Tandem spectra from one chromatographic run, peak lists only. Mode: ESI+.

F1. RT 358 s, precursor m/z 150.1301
91.052 29
92.056 29
93.056 26
94.064 54
96.077 31
97.992 24
103.056 22
106.067 34
107.074 48
108.076 24
117.054 21
117.069 20
119.073 30
120.080 162
121.086 24
122.095 60
133.847 25
134.097 463
134.118 53
134.946 25
135.104 999
135.909 29
136.108 85
137.105 26
137.963 22
148.113 49
150.127 114

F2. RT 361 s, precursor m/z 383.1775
145.108 110
147.032 104
158.996 160
166.077 110
171.117 118
177.012 175
182.031 102
183.037 110
191.037 209
191.088 107
200.044 110
201.008 171
212.117 107
219.052 246
221.119 943
228.053 223
230.053 147
237.063 260
247.115 144
249.936 104
265.126 105
289.045 104
293.055 417
293.143 190
302.144 999
303.155 107
304.902 109
311.064 259
312.086 105
333.279 109
343.080 104
351.201 112
361.872 121
367.197 306
374.666 150
383.176 432

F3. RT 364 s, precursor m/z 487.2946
104.107 21
132.097 29
167.020 19
173.017 22
217.122 26
252.133 31
260.911 29
262.138 20
265.704 21
276.882 25
280.129 27
284.879 21
285.017 19
285.175 20
286.244 27
305.268 19
311.215 19
326.225 19
345.851 22
360.216 20
371.154 24
373.223 19
377.824 23
389.212 27
401.483 30
404.859 19
406.972 25
410.844 20
422.805 22
423.239 19
433.999 27
440.785 23
467.145 19
476.773 28
484.982 19
487.289 999

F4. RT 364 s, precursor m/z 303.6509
91.054 765
91.072 482
95.084 400
98.985 358
109.104 420
112.989 358
128.067 317
150.032 338
151.151 427
154.096 351
160.040 317
184.076 909
185.079 489
194.207 420
198.970 344
201.994 351
211.062 344
211.207 544
212.239 999
213.239 710
214.246 365
215.936 510
216.983 489
228.887 434
234.932 344
238.949 365
261.050 351
263.096 475
273.181 344
278.895 365
279.011 331
280.947 710
281.927 338
285.242 799
286.255 434
299.141 324

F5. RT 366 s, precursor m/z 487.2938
109.096 159
132.107 156
160.922 189
166.062 177
181.024 186
184.070 174
218.915 153
222.008 159
261.001 153
283.148 171
291.865 186
298.082 156
302.894 131
305.084 171
306.866 116
314.792 150
332.818 131
343.088 208
358.360 171
361.097 156
368.204 156
372.309 208
377.797 122
383.255 226
387.075 202
387.863 199
392.817 165
397.338 186
399.086 150
399.869 144
405.252 153
425.154 147
435.989 122
439.888 150
460.864 156
487.289 999

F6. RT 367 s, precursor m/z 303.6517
104.108 591
105.070 71
112.992 220
117.071 146
119.084 106
121.020 72
125.001 67
131.002 76
131.085 75
144.089 72
145.100 93
154.940 87
158.040 114
161.134 71
162.947 249
166.063 77
167.047 77
180.955 127
181.027 122
184.074 999
192.961 176
198.967 73
210.054 92
210.968 173
212.236 110
228.981 123
236.980 94
240.101 235
254.990 73
265.103 80
267.131 75
273.151 81
280.077 67
295.147 81
296.059 79
298.088 80

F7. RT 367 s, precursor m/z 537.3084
104.108 64
119.086 80
135.003 56
184.082 47
185.042 70
193.013 66
231.020 53
248.110 64
252.133 47
274.036 92
281.079 60
283.138 52
297.075 55
306.113 69
334.657 63
349.211 85
350.861 49
376.868 96
389.070 82
394.826 60
406.097 53
429.171 53
433.329 69
434.216 55
434.768 71
443.031 52
447.213 41
448.182 49
456.482 42
459.049 71
466.769 58
518.105 59
519.900 64
534.215 56
535.308 82
537.302 999

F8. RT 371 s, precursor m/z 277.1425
91.054 164
93.071 261
98.975 623
107.085 284
108.015 184
109.099 215
110.016 176
119.014 166
121.102 227
131.003 930
132.007 184
132.025 181
133.104 181
134.994 294
143.018 186
147.033 406
149.012 728
156.037 999
158.034 186
158.997 348
163.111 164
168.099 194
169.110 176
173.015 363
173.129 240
191.026 350
196.117 166
203.024 690
210.043 199
215.022 179
217.042 417
218.038 202
227.025 317
231.929 243
233.038 266
251.088 179

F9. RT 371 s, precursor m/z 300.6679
91.064 217
104.110 999
105.113 199
105.131 203
112.990 370
125.013 263
128.067 220
128.988 203
132.104 579
161.013 217
172.941 242
175.102 217
177.003 224
178.029 352
181.061 199
185.043 238
185.095 483
186.990 203
205.009 203
205.049 245
209.046 242
213.007 199
215.062 228
216.885 231
218.111 220
218.985 206
232.078 203
234.134 533
240.000 203
263.102 203
266.902 252
267.104 213
270.965 213
274.017 260
277.020 217
278.895 220

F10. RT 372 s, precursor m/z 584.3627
129.103 61
132.100 59
158.961 65
224.960 60
226.952 49
227.126 59
239.162 55
300.671 63
301.175 56
308.919 52
313.036 50
337.138 56
369.204 58
385.147 52
417.283 57
425.255 58
425.290 62
441.191 46
481.254 207
481.355 54
483.563 63
492.753 47
506.195 46
510.879 54
525.189 52
525.284 999
526.284 635
526.379 46
527.288 116
528.280 57
528.788 69
544.371 62
545.371 52
556.279 63
570.359 60
584.368 50

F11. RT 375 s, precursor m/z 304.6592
52.981 327
104.107 999
105.067 410
112.992 366
118.919 266
124.997 266
133.982 270
136.931 515
154.939 310
158.051 292
162.949 458
165.035 266
166.059 257
167.043 528
171.027 284
181.022 471
184.072 602
185.076 279
192.956 401
210.972 476
212.124 266
219.057 284
228.993 310
239.226 340
240.101 541
255.131 266
266.114 445
293.058 266
303.036 262

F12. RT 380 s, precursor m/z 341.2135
94.076 536
105.069 673
107.085 683
112.071 610
122.098 620
131.091 589
133.088 641
134.095 999
135.100 515
136.116 725
141.068 673
145.103 568
154.116 568
155.081 568
171.121 515
172.122 547
174.132 757
174.888 662
177.132 641
186.132 526
187.166 778
188.019 747
198.128 515
204.931 526
210.952 589
218.900 526
237.085 547
238.088 547
249.860 715
263.139 526
272.880 589
300.078 694
324.914 662
327.891 662
330.400 725
336.970 589

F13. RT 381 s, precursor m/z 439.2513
123.041 126
154.944 117
155.011 207
163.148 117
177.010 272
187.005 168
194.928 134
199.074 126
216.905 124
222.994 168
239.149 124
244.033 156
266.254 165
266.285 999
267.097 114
267.284 197
273.049 151
284.292 243
284.355 151
286.305 151
302.890 175
318.130 190
331.258 124
339.161 197
355.015 134
380.820 141
386.945 216
392.895 117
397.080 114
397.119 131
403.218 138
413.085 114
418.853 122
420.289 270
435.120 151
437.195 114

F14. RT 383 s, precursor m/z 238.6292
112.055 146
118.921 797
119.002 92
123.012 92
124.989 112
129.053 126
136.931 999
143.072 122
152.954 118
154.943 817
158.934 226
161.111 98
161.918 102
164.961 114
165.025 138
166.909 118
172.953 338
174.928 104
175.957 108
176.965 156
179.983 118
180.953 118
181.168 112
183.059 94
192.959 226
193.966 132
194.979 158
211.971 194
217.075 232
220.144 102
220.936 104
221.990 108
224.948 98
228.980 122
230.998 94
236.956 104

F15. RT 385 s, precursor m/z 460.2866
120.968 172
129.069 157
146.001 157
158.984 190
176.992 480
195.001 175
220.029 160
222.147 122
224.968 130
249.086 157
252.914 122
253.082 139
264.119 136
272.898 213
296.901 136
326.973 196
332.164 133
338.293 130
342.888 142
347.317 166
347.915 157
360.042 142
360.068 163
367.363 154
369.204 172
371.253 142
376.393 142
386.898 122
388.854 139
399.226 125
403.222 139
417.128 196
417.240 999
418.244 127
420.027 193
447.138 130

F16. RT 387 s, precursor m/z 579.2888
149.021 55
158.961 80
169.048 101
176.992 56
212.984 71
216.993 80
227.144 56
230.992 221
232.005 68
235.131 58
240.916 62
249.003 124
257.077 75
263.085 55
281.012 71
293.243 62
305.003 55
341.054 189
343.146 65
353.228 71
353.266 999
354.271 205
355.272 61
383.177 62
390.315 57
395.325 67
453.205 73
456.218 63
470.656 55
481.306 58
486.780 81
491.233 64
515.011 68
555.086 64
576.388 140
577.390 122

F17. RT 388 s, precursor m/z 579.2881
115.038 117
133.024 156
139.964 135
146.974 98
176.981 94
207.060 100
230.993 137
248.999 94
251.003 94
279.207 121
308.902 110
313.265 119
327.268 135
341.052 98
351.182 121
353.268 999
354.264 229
355.277 98
371.280 106
374.165 125
387.274 127
390.276 96
391.318 235
395.278 102
398.839 96
414.259 102
452.820 119
458.155 96
463.161 102
481.298 183
504.784 110
520.255 100
521.227 108
551.262 144
576.389 716
577.391 254

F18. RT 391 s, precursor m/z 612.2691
106.049 90
116.070 84
133.102 77
147.112 97
161.137 74
192.116 92
207.995 99
210.964 97
246.993 89
264.165 79
364.733 89
371.221 150
371.299 110
372.240 99
389.314 74
403.139 87
472.831 80
479.144 99
505.240 95
507.218 999
507.724 202
508.224 185
509.250 92
511.212 79
516.228 100
516.733 79
518.251 95
525.230 660
526.233 215
527.233 82
529.415 77
542.272 117
547.294 104
560.290 85
567.815 79
572.253 74

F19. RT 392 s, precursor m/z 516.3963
104.108 467
132.103 391
148.898 78
194.021 78
202.166 110
211.129 46
215.057 128
215.182 88
245.220 162
273.089 68
289.107 94
296.898 112
303.092 40
315.966 70
316.840 68
355.161 60
362.054 34
365.866 78
371.219 110
376.780 68
380.832 84
395.420 124
396.866 98
404.783 90
407.932 58
423.063 84
433.931 102
436.787 102
453.795 44
456.831 70
472.801 118
496.803 130
511.072 76
516.389 999

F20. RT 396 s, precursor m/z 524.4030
107.966 93
123.041 109
130.091 105
145.108 101
168.978 83
175.036 124
179.071 91
184.076 103
186.989 111
200.123 95
222.127 103
222.970 111
236.149 571
237.153 85
250.953 101
269.150 97
292.181 97
293.816 124
312.339 142
323.882 99
329.143 95
346.876 118
363.282 122
368.918 105
374.377 95
375.414 158
376.966 118
387.223 97
396.834 115
429.324 122
431.897 91
499.828 97
506.372 178
506.444 105
509.620 91
524.397 999

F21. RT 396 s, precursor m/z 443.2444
121.104 112
162.032 181
179.034 102
189.036 115
194.088 115
207.140 155
240.104 125
270.870 218
275.112 171
282.115 112
282.894 188
289.103 129
291.120 158
293.124 204
304.076 148
306.883 155
312.916 119
332.847 155
339.118 112
344.855 92
362.342 208
362.823 115
374.165 175
386.828 115
386.860 152
390.886 221
395.844 158
399.252 99
400.251 135
411.243 129
418.821 102
419.171 300
425.236 171
437.187 208
437.886 115
443.240 999

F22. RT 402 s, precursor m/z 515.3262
119.086 58
133.077 67
158.966 57
164.925 61
206.033 62
235.125 45
242.925 61
255.112 64
277.073 46
309.129 69
332.894 63
352.059 68
364.839 54
370.211 57
371.936 45
381.208 60
383.220 51
385.284 60
396.272 75
401.431 86
405.232 58
406.795 52
408.849 58
432.423 54
435.187 57
445.843 80
450.815 63
451.204 64
457.176 55
458.134 65
458.850 48
459.238 51
459.280 130
465.825 52
476.838 52
515.322 999

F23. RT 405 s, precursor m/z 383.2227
95.080 101
97.105 94
99.120 76
116.950 54
121.057 82
143.089 70
181.098 76
199.054 67
211.143 64
229.161 54
253.085 71
257.122 98
258.115 85
261.107 79
267.261 77
283.141 51
294.901 62
307.158 56
315.908 88
320.983 76
321.718 68
323.033 51
323.226 51
324.327 999
325.330 168
326.879 76
328.800 76
331.200 59
334.861 71
336.027 76
336.882 68
349.877 77
357.012 64
364.933 64
367.191 76
367.935 52

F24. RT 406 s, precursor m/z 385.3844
139.106 97
155.093 115
159.117 97
161.094 103
163.001 95
179.023 111
195.126 92
211.067 134
229.071 154
231.087 101
235.058 93
250.953 95
254.055 129
268.830 109
271.322 92
272.984 130
275.102 93
281.109 93
288.052 132
292.889 115
294.837 92
296.993 109
312.916 95
313.180 95
317.907 129
319.968 93
320.887 99
324.326 999
325.333 185
326.336 113
330.954 95
337.858 103
347.150 92
366.891 138
367.186 90
383.278 97

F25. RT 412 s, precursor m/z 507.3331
135.042 120
171.036 93
224.154 93
233.082 57
273.036 122
292.916 66
296.010 85
306.869 87
322.905 78
346.887 97
363.210 93
368.857 65
369.136 93
375.190 63
381.193 87
381.827 74
384.878 74
396.089 104
397.834 116
407.161 104
414.847 101
418.132 101
421.158 95
422.236 87
425.847 57
426.854 66
430.814 57
437.973 78
441.797 78
447.319 76
450.253 66
465.249 72
467.110 72
467.153 120
471.970 120
507.329 999

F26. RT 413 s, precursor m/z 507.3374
123.043 885
226.889 628
253.082 999
261.113 785
269.195 614
276.930 400
287.346 628
302.894 614
326.908 628
328.905 899
329.247 414
346.909 442
350.891 571
355.829 871
360.873 571
366.829 685
371.163 586
382.795 614
385.104 514
386.818 799
391.031 500
400.287 586
401.127 528
401.163 600
414.850 785
422.817 471
433.188 543
436.878 985
447.975 614
459.967 757
471.148 557
503.456 571
504.278 614
505.571 257

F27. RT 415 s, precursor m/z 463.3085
109.100 105
138.021 147
155.014 97
167.105 85
214.022 91
237.150 91
253.098 43
258.919 120
262.930 93
269.075 118
274.897 76
278.904 99
294.313 83
294.338 89
320.193 103
337.162 97
353.288 52
354.842 89
361.846 64
363.214 140
369.028 83
374.831 76
378.199 45
378.915 78
399.109 101
401.183 105
415.828 80
418.845 78
431.384 130
437.190 80
442.027 58
443.220 74
457.197 93
460.808 120
461.291 95
463.303 999

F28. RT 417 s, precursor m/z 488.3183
120.967 123
145.999 70
147.000 40
176.994 234
177.990 30
195.003 112
252.921 41
253.941 33
257.087 40
278.174 37
292.272 42
312.332 42
326.894 38
327.193 35
328.205 32
358.861 44
365.302 32
371.894 44
377.209 37
390.843 30
394.843 44
396.262 39
416.827 41
427.258 107
428.270 41
429.265 32
445.270 999
446.275 131
447.061 39
447.280 97
449.323 31
469.297 36
471.285 32
471.321 31
472.298 64
480.248 36

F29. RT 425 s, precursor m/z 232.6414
109.062 137
112.033 142
134.938 115
140.925 188
149.024 124
175.084 565
178.927 115
179.147 190
181.054 131
182.093 146
183.951 153
184.067 129
184.095 536
185.103 153
187.101 126
188.090 120
188.976 155
191.052 140
192.914 124
193.098 999
193.146 175
194.104 120
195.109 160
199.107 164
200.114 140
202.109 244
203.089 117
203.123 157
210.949 122
210.981 153
217.075 115
221.130 155
222.946 117
227.094 235
229.966 117
230.969 124

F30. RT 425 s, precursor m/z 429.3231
98.985 127
135.003 81
135.051 140
188.918 76
197.057 145
236.158 94
244.923 104
272.927 112
279.047 84
279.140 84
291.908 99
297.202 165
300.843 142
302.873 193
306.866 122
309.157 102
310.923 130
311.294 142
312.877 201
317.177 99
335.182 109
336.349 104
351.360 168
357.179 114
369.147 112
369.196 92
375.194 127
382.865 109
387.157 119
389.203 97
405.824 114
411.251 117
411.428 112
417.172 84
417.347 84
429.320 999

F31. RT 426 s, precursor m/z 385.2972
113.997 130
115.057 110
164.935 155
191.058 97
195.104 108
204.934 97
209.081 124
214.925 99
229.083 124
229.164 127
232.099 235
246.093 108
250.959 116
253.101 127
273.889 124
277.931 116
279.114 160
281.176 160
282.108 94
299.857 144
301.883 116
310.208 105
310.850 113
324.325 160
325.323 144
343.139 141
351.868 116
357.264 124
360.118 119
364.846 130
369.224 146
370.850 160
373.219 116
374.912 102
382.854 149
385.295 999

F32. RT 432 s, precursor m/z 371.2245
105.071 131
120.081 112
121.086 153
129.070 226
131.085 169
135.015 119
141.094 126
143.082 119
147.030 134
147.087 117
155.089 157
159.122 150
164.079 126
168.074 153
171.114 124
175.083 153
179.178 124
183.072 112
193.097 141
205.086 122
224.912 122
230.151 126
231.103 134
233.111 114
235.978 157
237.165 114
239.169 129
239.994 179
245.115 999
246.118 339
282.075 131
291.858 138
315.161 114
321.883 191
328.076 117
336.047 119

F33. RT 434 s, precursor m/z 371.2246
104.996 67
107.089 61
129.072 76
142.077 62
143.080 69
145.096 65
153.073 94
161.124 66
164.091 88
171.031 91
171.083 62
171.119 90
173.062 88
175.044 62
181.024 92
183.118 113
189.129 81
241.188 65
242.925 80
245.116 999
246.118 227
261.066 63
273.191 61
276.901 67
283.919 62
296.864 81
298.213 92
310.889 76
313.216 84
315.165 69
322.891 77
324.330 107
330.890 85
350.858 80
354.899 69
369.297 84

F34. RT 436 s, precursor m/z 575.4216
140.147 109
159.041 81
245.107 101
249.162 89
261.165 144
276.940 124
282.038 81
292.191 161
300.882 60
305.136 138
308.881 155
315.269 95
329.201 127
337.090 72
353.202 115
360.235 138
361.233 112
391.048 89
392.860 115
402.847 147
406.868 104
413.822 92
414.883 127
427.121 83
427.195 144
436.837 216
443.195 95
464.824 204
475.344 132
476.812 141
520.841 92
575.415 999

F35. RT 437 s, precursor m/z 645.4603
104.107 900
124.045 110
132.101 217
142.998 99
234.899 118
244.905 125
269.127 84
288.910 97
288.954 123
304.910 82
353.213 88
354.130 103
354.218 97
376.900 108
410.871 69
416.356 86
427.043 97
442.022 88
464.837 71
472.999 71
478.804 82
503.827 121
505.172 69
509.130 78
542.791 84
551.103 93
587.154 80
601.432 75
603.126 78
612.719 69
630.802 88
637.658 110
640.586 116
643.012 86
643.710 69
645.455 999

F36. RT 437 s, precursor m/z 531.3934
158.989 50
159.202 58
184.083 72
217.160 68
223.133 41
235.122 58
237.107 57
262.924 106
318.883 52
324.896 65
330.889 58
348.925 57
362.865 59
367.199 83
371.253 29
378.168 28
401.291 28
402.839 40
406.871 36
410.839 48
420.504 41
425.260 34
426.290 59
436.172 43
439.820 41
442.495 72
445.019 66
467.221 51
473.298 55
484.061 44
486.156 68
487.175 41
493.132 52
499.112 54
502.033 50
531.388 999

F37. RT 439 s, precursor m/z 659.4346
329.209 167
330.217 74
353.209 999
354.210 283
355.217 32
519.388 21

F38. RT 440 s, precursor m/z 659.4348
226.952 73
227.978 66
304.910 108
329.213 262
330.162 110
330.202 58
353.208 999
354.217 136
354.250 40
356.043 63
357.682 57
372.838 68
412.806 62
437.869 39
447.681 68
469.720 74
481.844 37
490.352 70
499.806 52
511.774 52
517.766 53
519.198 74
520.827 91
523.815 105
553.194 81
560.699 29
580.148 53
594.759 71
596.512 42
597.086 60
612.261 62
613.030 76
613.340 50
641.110 63
656.337 66
656.546 52

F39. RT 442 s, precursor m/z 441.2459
123.039 749
215.874 583
222.912 555
224.906 513
236.862 444
261.126 624
267.839 527
292.865 444
313.240 500
315.919 999
334.854 500
337.931 736
338.301 444
341.243 999
346.876 416
350.328 874
366.883 500
367.188 402
369.174 472
370.843 527
380.843 472
381.189 791
383.193 624
383.871 527
385.162 569
397.201 721
399.181 846
408.946 389
413.267 527
417.811 416
419.175 527
421.165 430
427.043 611
435.877 402
437.182 458
439.138 708

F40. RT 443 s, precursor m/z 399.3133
117.071 92
121.027 100
123.034 58
129.991 127
131.073 96
176.156 80
217.104 183
224.945 86
235.095 84
262.089 74
283.265 64
298.862 74
300.875 62
301.099 100
311.306 109
318.983 74
359.193 82
361.044 88
393.148 84
399.309 999

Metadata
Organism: Acropora yongei
Mass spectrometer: maXis
Method: C18 UPLC, positive ESI, maXis Q-TOF
Extract: 70% methanol
Material: coral tissue extract
Project: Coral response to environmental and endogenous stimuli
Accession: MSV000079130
